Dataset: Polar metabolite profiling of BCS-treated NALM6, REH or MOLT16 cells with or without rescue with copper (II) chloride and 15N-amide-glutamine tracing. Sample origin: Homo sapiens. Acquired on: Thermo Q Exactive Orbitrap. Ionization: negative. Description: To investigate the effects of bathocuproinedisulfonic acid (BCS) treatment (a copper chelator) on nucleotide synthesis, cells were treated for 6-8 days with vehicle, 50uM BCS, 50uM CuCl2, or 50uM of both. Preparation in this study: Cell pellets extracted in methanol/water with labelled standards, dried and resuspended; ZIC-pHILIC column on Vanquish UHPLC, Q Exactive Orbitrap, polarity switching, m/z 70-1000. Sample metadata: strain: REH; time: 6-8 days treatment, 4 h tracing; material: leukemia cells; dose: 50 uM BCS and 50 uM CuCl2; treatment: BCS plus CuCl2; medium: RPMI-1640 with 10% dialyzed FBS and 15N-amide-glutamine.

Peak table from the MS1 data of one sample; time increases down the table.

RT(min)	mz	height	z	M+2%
9.14	461.075	3.5e5	-	-
9.14	409.009	3.4e5	-	-
9.14	394.052	3.4e5	-	-
9.14	292.068	3.1e5	-	-
9.14	346.047	2.8e5	-	-
9.14	448.078	2.7e5	-	-
9.14	338.045	2.7e5	-	-
9.14	426.955	2.7e5	-	-
9.14	333.078	2.5e5	-	-
9.14	360.095	2.2e5	-	-
9.14	229.987	2.2e5	-	-
9.14	496.095	2.1e5	-	-
9.14	391.069	2.1e5	-	-
9.14	475.068	2.1e5	-	-
9.14	274.057	2.0e5	-	-
9.14	479.086	2.0e5	-	-
9.16	379.053	6.9e5	-	-
9.16	390.037	4.1e5	-	-
9.16	369.004	2.7e5	-	-
9.16	489.071	1.9e5	-	-
9.16	397.964	5.4e5	-	-
9.16	302.036	4.1e5	-	-
9.16	437.021	3.7e5	-	-
9.16	407.013	3.7e5	-	-
9.16	263.041	2.9e5	-	-
9.16	390.998	2.8e5	-	-
9.16	421.063	2.7e5	-	-
9.16	316.068	2.3e5	-	-
9.16	277.943	2.2e5	-	-
9.16	303.466	2.0e5	-	-
9.16	233.068	2.0e5	-	-
9.16	228.994	1.9e5	-	-
9.16	386.042	1.9e5	-	-
9.16	394.063	1.9e5	-	-
9.16	407.083	1.9e5	-	-
9.16	373.058	1.8e5	-	-
9.21	361.048	1.8e6	-	-
9.21	322.022	1.4e6	-	-
9.21	339.058	1.1e6	-	-
9.21	393.080	7.2e5	-	-
9.21	341.073	6.1e5	-	-
9.21	333.068	5.4e5	-	-
9.21	572.001	4.8e5	-	-
9.21	317.052	4.3e5	-	-
9.23	607.939	1.6e6	-	-
9.24	406.009	2.7e6	-	-
9.24	253.003	1.9e6	-	-
9.24	291.073	6.4e5	-	-
9.24	371.020	5.4e5	-	-
9.24	302.036	4.8e5	-	-
9.24	303.466	4.6e5	-	-
9.24	441.089	3.7e5	-	-
9.26	175.045	2.7e6	-	-
9.26	272.089	1.4e6	1	-
9.26	332.076	1.2e6	1	-
9.26	231.063	1.0e6	-	-
9.26	365.037	9.8e5	-	-
9.26	549.059	8.9e5	-	-
9.26	353.993	8.2e5	-	-
9.26	261.062	7.6e5	-	-
9.26	389.034	6.3e5	-	-
9.26	517.144	5.3e5	-	-
9.26	563.949	5.2e5	-	-
9.26	383.969	4.1e5	-	-
9.28	351.036	3.7e5	-	-
9.28	351.040	3.5e5	-	-
9.28	472.056	1.8e5	1	-
9.28	255.234	6.0e5	1	-
9.28	426.955	3.6e5	-	-
9.28	283.265	3.5e5	-	-
9.30	375.003	2.0e6	1	-
9.30	543.062	2.0e5	1	-
9.30	571.054	1.8e5	-	-
9.31	535.076	1.2e6	1	-
9.31	407.013	1.1e6	-	-
9.31	437.021	7.2e5	-	-
9.31	309.046	6.1e5	-	-
9.31	381.982	5.7e5	-	-
9.31	366.068	5.1e5	-	-
9.31	408.005	4.9e5	-	-
9.31	274.058	4.4e5	-	-
9.33	423.080	1.7e5	-	-
9.33	83.014	1.8e6	-	-
9.33	213.983	1.6e6	-	-
9.33	393.014	1.5e6	-	-
9.33	157.015	1.4e6	-	-
9.33	234.992	1.2e6	-	-
9.33	128.009	9.2e5	-	-
9.33	350.050	6.0e5	-	-
9.33	375.014	5.1e5	-	-
9.33	292.068	4.9e5	-	-
9.33	362.040	4.8e5	-	-
9.36	131.048	1.5e6	-	-
9.36	570.998	1.4e6	-	-
9.36	170.011	1.4e6	-	-
9.36	73.029	1.2e6	-	-
9.36	347.044	9.3e5	-	-
9.36	155.000	9.0e5	-	-
9.36	117.010	7.8e5	-	-
9.36	392.052	6.6e5	-	-
9.36	259.985	6.5e5	-	-
9.36	317.032	3.5e5	-	-
9.38	351.079	1.2e6	-	-
9.38	394.985	5.9e5	-	-
9.38	351.086	4.1e5	-	-
9.38	447.058	3.4e5	-	-
9.38	348.059	3.0e5	-	-
9.41	154.016	2.4e6	-	-
9.41	232.047	7.1e5	-	-
9.43	389.014	1.1e6	-	-
9.43	409.099	1.1e6	-	-
9.43	262.077	7.7e5	-	-
9.43	354.065	4.6e5	-	-
9.43	337.089	5.3e5	-	-
9.43	436.024	4.6e5	-	-
9.43	362.051	4.4e5	-	-
9.43	459.088	4.0e5	-	-
9.46	73.029	7.2e5	-	-
9.46	245.031	5.6e5	-	-
9.46	303.466	4.9e5	-	-
9.46	367.070	4.0e5	-	-
9.46	407.013	3.9e5	-	-
9.46	259.977	3.8e5	-	-
9.46	391.069	3.5e5	-	-
9.48	265.021	2.9e5	-	-
9.50	571.054	2.6e5	-	-
9.50	529.088	1.7e5	-	-
9.50	349.042	1.2e6	-	-
9.50	345.058	1.0e6	-	-
9.50	292.068	9.4e5	-	-
9.50	327.048	8.6e5	1	-
9.50	130.016	7.2e5	-	-
9.50	291.073	6.6e5	1	-
9.50	468.100	6.5e5	1	-
9.50	391.089	6.0e5	-	-
9.50	390.049	5.7e5	-	-
9.50	88.004	5.7e5	-	-
9.50	361.023	4.9e5	-	-
9.50	302.052	4.5e5	-	-
9.50	427.073	4.0e5	-	-
9.50	229.047	3.7e5	-	-
9.50	262.057	3.5e5	-	-
9.50	551.072	3.1e5	-	-
9.50	373.029	3.0e5	-	-
9.50	229.037	3.0e5	-	-
9.50	550.061	3.0e5	-	-
9.50	426.955	2.9e5	-	-
9.50	441.089	2.8e5	-	-
9.50	384.961	2.6e5	-	-
9.53	201.022	2.8e6	-	-
9.53	105.020	2.1e6	-	-
9.53	103.004	1.9e6	-	-
9.53	313.037	2.1e5	-	-
9.55	175.040	2.7e6	-	-
9.55	175.043	1.6e6	-	-
9.55	367.069	1.1e6	-	-
9.55	86.001	1.1e6	-	-
9.55	394.984	1.1e6	-	-
9.55	394.947	1.0e6	-	-
9.55	175.053	9.0e5	-	-
9.55	197.008	3.3e5	-	-
9.55	259.046	2.4e5	-	-
9.55	116.037	2.1e5	-	-
9.55	395.000	2.0e5	-	-
9.55	431.094	2.0e5	-	-
9.55	341.073	2.0e5	-	-
9.55	389.084	1.9e5	-	-
9.55	449.076	1.8e5	-	-
9.55	410.959	1.7e5	-	-
9.57	374.054	7.1e5	-	-
9.57	472.056	1.7e5	-	-
9.57	488.074	1.7e5	-	-
9.58	229.977	1.3e6	-	-
9.58	247.046	1.1e6	-	-
9.58	392.065	8.1e5	1	33
9.58	389.034	7.0e5	-	-
9.58	461.075	6.3e5	1	-
9.58	426.938	5.7e5	-	-
9.58	489.070	5.7e5	-	-
9.58	377.043	5.2e5	-	-
9.58	185.988	4.9e5	-	-
9.58	333.068	4.6e5	-	-
9.58	293.052	4.2e5	-	-
9.58	322.078	4.0e5	-	-
9.58	382.063	3.6e5	-	-
9.58	336.058	3.4e5	-	-
9.58	327.034	3.4e5	-	-
9.58	390.999	3.3e5	-	-
9.58	231.052	3.2e5	-	-
9.58	360.027	3.1e5	-	-
9.58	322.050	3.0e5	-	-
9.58	259.057	2.7e5	-	-
9.58	316.037	2.5e5	-	-
9.58	346.047	2.5e5	-	-
9.58	362.042	2.4e5	-	-
9.58	376.089	2.3e5	-	-
9.58	402.050	2.3e5	-	-
9.58	255.063	2.2e5	-	-
9.58	497.079	2.1e5	-	-
9.58	273.007	1.9e5	-	-
9.58	406.081	1.8e5	-	-
9.58	519.082	1.7e5	-	-
9.60	386.066	1.3e6	1	-
9.60	535.127	4.7e5	-	-
9.60	394.939	2.1e5	-	-
9.60	76.970	1.4e6	-	-
9.60	80.965	1.1e6	-	-
9.60	95.980	7.4e5	-	-
9.60	278.999	6.8e5	-	-
9.60	133.016	5.5e5	-	-
9.60	118.016	2.8e5	-	-
9.60	372.039	1.8e5	-	-
9.63	305.052	2.7e6	-	-
9.63	534.124	2.5e6	-	-
9.63	321.047	1.7e6	-	-
9.63	102.057	1.3e6	-	-
9.63	392.053	1.1e6	-	-
9.63	317.033	7.2e5	-	-
9.63	550.119	6.9e5	1	-
9.63	394.052	6.3e5	-	-
9.63	349.059	5.0e5	-	-
9.63	390.082	4.4e5	-	-
9.63	189.005	3.5e5	-	-
9.63	295.068	3.3e5	-	-
9.63	580.065	2.6e5	-	-
9.63	279.061	2.4e5	-	-
9.63	344.049	2.1e5	-	-
9.63	315.082	2.0e5	-	-
9.63	276.073	2.0e5	-	-
9.63	340.061	1.8e5	-	-
9.63	407.084	1.7e5	-	-
9.63	350.045	1.7e5	-	-
9.64	358.091	4.6e5	1	-
9.64	505.145	2.1e5	-	-
9.65	190.037	1.6e6	-	-
9.65	152.061	1.4e6	-	-
9.65	147.045	1.1e6	-	-
9.65	168.029	9.6e5	-	-
9.65	344.060	7.4e5	-	-
9.65	278.060	5.8e5	-	-
9.65	319.079	4.7e5	1	-
9.65	208.047	4.3e5	-	-
9.65	287.041	3.8e5	-	-
9.65	185.970	3.4e5	-	-
9.65	338.073	3.3e5	-	-
9.65	251.042	2.6e5	-	-
9.65	164.058	2.3e5	-	-
9.65	426.071	2.2e5	-	-
9.65	365.995	2.1e5	-	-
9.65	153.021	2.1e5	-	-
9.65	360.095	1.9e5	-	-
9.65	309.047	1.9e5	-	-
9.65	148.996	1.8e5	-	-
9.65	732.139	1.7e5	-	-
9.67	573.032	1.9e6	1	-
9.67	408.060	6.1e5	1	-
9.67	329.113	4.9e5	-	-
9.67	214.050	1.4e6	-	-
9.67	104.036	6.5e5	-	-
9.67	74.025	5.9e5	-	-
9.67	139.025	5.3e5	-	-
9.67	265.020	3.1e5	-	-
9.67	168.014	2.9e5	-	-
9.67	568.130	2.8e5	1	-
9.67	249.062	2.6e5	-	-
9.67	507.081	2.3e5	-	-
9.67	306.008	2.2e5	-	-
9.67	384.079	1.7e5	-	-
9.70	99.009	2.3e6	-	-
9.70	244.060	2.1e6	-	-
9.70	169.993	1.7e6	-	-
9.70	154.016	9.6e5	-	-
9.70	409.100	8.4e5	-	-
9.70	138.988	7.5e5	-	-
9.70	168.045	5.3e5	-	-
9.70	78.959	5.2e5	-	-
9.70	381.049	5.2e5	-	-
9.70	229.987	3.8e5	-	-
9.70	175.051	3.6e5	-	-
9.70	136.042	3.5e5	-	-
9.70	187.026	3.5e5	-	-
9.70	572.001	3.5e5	-	-
9.70	191.012	3.3e5	-	-
9.70	122.026	2.9e5	-	-
9.70	319.048	2.8e5	-	-
9.70	505.066	2.7e5	-	-
9.70	152.013	2.7e5	-	-
9.70	395.053	2.6e5	-	-
9.70	137.037	2.6e5	-	-
9.70	407.064	2.4e5	-	-
9.70	108.044	2.4e5	-	-
9.70	409.009	2.4e5	-	-
9.70	331.050	2.3e5	-	-
9.70	481.085	2.2e5	-	-
9.70	166.016	2.1e5	-	-
9.70	362.994	2.1e5	-	-
9.70	756.098	2.1e5	-	-
9.70	273.093	1.9e5	-	-
9.70	311.015	1.8e5	-	-
9.70	291.975	1.7e5	-	-
9.72	353.009	5.8e5	-	-
9.72	122.987	3.9e5	-	-
9.72	321.083	2.1e5	-	-
9.72	256.237	1.9e5	-	-
9.72	352.089	1.8e5	-	-
9.72	383.065	1.7e5	-	-
9.74	405.068	3.2e5	-	-
9.75	323.063	2.4e6	1	-
9.75	310.023	6.0e5	-	-
9.75	589.027	5.8e5	1	-
9.75	262.018	5.7e5	-	-
9.75	206.032	4.0e5	-	-
9.75	283.265	3.9e5	-	-
9.75	134.049	3.3e5	-	-
9.75	125.026	3.0e5	-	-
9.75	175.042	2.9e5	-	-
9.75	98.967	2.8e5	-	-
9.75	143.109	2.7e5	-	-
9.75	166.056	2.7e5	-	-
9.75	350.074	2.4e5	-	-
9.75	245.063	2.2e5	-	-
9.75	123.011	2.1e5	-	-
9.75	99.020	2.0e5	-	-
9.75	178.993	1.9e5	-	-
9.75	175.004	1.7e5	-	-
9.75	471.027	1.6e5	-	-
9.77	261.073	2.2e6	1	-
9.77	361.023	5.9e5	1	-
9.77	261.062	5.2e5	-	-
9.77	200.999	5.0e5	-	-
9.77	337.042	4.8e5	-	-
9.77	535.028	4.7e5	-	-
9.77	121.031	3.3e5	-	-
9.77	130.053	3.3e5	-	-
9.77	172.027	3.1e5	-	-
9.77	141.021	2.3e5	-	-
9.77	185.113	2.0e5	-	-
9.77	343.092	1.6e5	-	-
9.80	294.083	4.6e5	-	-
9.80	156.014	1.8e5	-	-
9.80	198.005	1.7e5	-	-
9.82	118.053	5.1e5	-	-
9.82	686.122	4.7e5	1	-
9.82	160.027	4.6e5	-	-
9.82	88.041	2.5e5	-	-
9.82	123.058	1.9e5	-	-
9.82	193.009	1.8e5	-	-
9.82	154.052	1.7e5	-	-
9.84	137.042	1.6e6	-	-
9.84	339.960	9.7e5	1	-
9.84	335.063	5.2e5	-	-
9.84	327.048	4.6e5	-	-
9.84	503.087	2.7e5	-	-
9.84	229.959	2.6e5	-	-
9.84	116.985	2.6e5	-	-
9.84	286.051	2.4e5	-	-
9.84	901.062	2.3e5	-	-
9.84	402.049	1.8e5	-	-
9.84	154.995	1.8e5	-	-
9.87	525.038	8.1e5	-	-
9.87	396.971	4.4e5	-	-
9.87	197.058	3.9e5	-	-
9.87	86.025	3.7e5	-	-
9.87	198.987	3.2e5	-	-
9.87	102.020	2.9e5	-	-
9.87	108.005	2.9e5	-	-
9.87	162.042	2.7e5	-	-
9.87	133.035	2.3e5	-	-
9.87	171.031	2.3e5	-	-
9.89	114.021	4.0e5	-	-
9.89	569.013	3.4e5	1	-
9.89	109.042	3.0e5	-	-
9.89	153.032	2.6e5	-	-
9.89	558.065	2.5e5	-	-
9.89	260.072	2.5e5	-	-
9.89	174.014	2.3e5	-	-
9.89	151.053	2.1e5	-	-
9.89	81.046	2.1e5	-	-
9.91	477.071	3.1e5	-	-
9.92	307.065	2.3e6	1	5
9.92	251.025	1.9e6	2	-
9.92	320.063	1.8e6	1	-
9.92	124.000	1.6e6	-	-
9.92	126.021	4.8e5	-	-
9.92	175.037	4.7e5	-	-
9.92	226.084	3.6e5	-	-
9.92	979.130	3.5e5	-	-
9.92	252.022	3.3e5	-	-
9.92	242.177	2.9e5	-	-
9.92	374.086	2.5e5	-	-
9.92	526.041	2.3e5	-	-
9.92	363.058	1.9e5	-	-
9.92	322.981	1.8e5	-	-
9.92	366.971	1.7e5	-	-
9.94	675.070	1.7e6	1	11
9.94	453.089	2.6e5	-	-
9.94	247.094	2.6e5	-	-
9.94	697.052	2.4e5	-	-
9.94	341.046	1.8e5	-	-
9.94	304.047	1.7e5	-	-
